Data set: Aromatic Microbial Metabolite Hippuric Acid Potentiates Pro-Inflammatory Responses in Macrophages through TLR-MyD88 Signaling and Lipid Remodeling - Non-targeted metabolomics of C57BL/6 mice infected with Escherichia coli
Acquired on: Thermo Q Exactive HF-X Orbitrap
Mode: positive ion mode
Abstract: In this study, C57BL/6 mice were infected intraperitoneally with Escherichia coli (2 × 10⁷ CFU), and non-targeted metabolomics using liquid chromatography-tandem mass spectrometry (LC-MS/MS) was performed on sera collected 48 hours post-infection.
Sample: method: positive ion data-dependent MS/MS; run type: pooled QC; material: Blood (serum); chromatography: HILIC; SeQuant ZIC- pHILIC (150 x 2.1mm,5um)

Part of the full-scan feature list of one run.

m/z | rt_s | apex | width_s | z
449.0781 | 619 | 3.0e5 | 11 | -
126.0917 | 620 | 5.2e5 | 15 | -
194.0852 | 622 | 5.6e6 | 15 | -
243.0271 | 622 | 3.7e5 | 9 | -
151.0969 | 625 | 1.9e6 | 46 | -
212.0897 | 625 | 4.6e5 | 16 | -
59.0607 | 626 | 3.9e6 | 8 | -
149.0238 | 628 | 5.6e6 | 12 | -
291.1305 | 629 | 1.1e6 | 9 | 1
353.1350 | 629 | 7.2e5 | 10 | 1
59.0608 | 630 | 3.8e6 | 4 | -
290.1716 | 630 | 3.5e5 | 9 | -
405.1624 | 631 | 6.8e5 | 8 | 1
118.0866 | 632 | 4.9e6 | 6 | -
142.9485 | 633 | 5.4e5 | 38 | -
337.1723 | 635 | 1.1e6 | 8 | 1
194.0851 | 636 | 4.7e6 | 4 | -
177.0512 | 636 | 5.1e5 | 8 | -
115.9644 | 636 | 3.7e5 | 48 | -
236.9576 | 636 | 3.3e5 | 38 | -
118.0866 | 641 | 5.4e6 | 24 | -
132.0771 | 641 | 3.1e6 | 4 | -
59.0607 | 642 | 4.1e6 | 11 | -
225.0164 | 643 | 6.2e5 | 8 | -
278.0641 | 643 | 5.5e5 | 9 | -
127.0393 | 643 | 5.4e5 | 9 | -
194.0851 | 644 | 5.3e6 | 8 | -
242.6425 | 644 | 2.8e6 | 11 | 2
277.1036 | 644 | 2.5e6 | 8 | 1
283.0194 | 644 | 9.1e5 | 9 | -
261.0375 | 644 | 3.7e5 | 9 | -
123.0849 | 644 | 3.1e5 | 98 | -
132.0771 | 644 | 4.7e6 | 4 | -
176.1035 | 644 | 1.0e6 | 4 | -
148.0608 | 644 | 3.7e5 | 8 | -
205.1188 | 646 | 7.5e5 | 9 | -
156.9911 | 647 | 1.8e6 | 51 | -
521.2728 | 647 | 6.5e5 | 16 | -
194.0851 | 648 | 4.9e6 | 4 | -
176.9717 | 648 | 3.1e6 | 43 | -
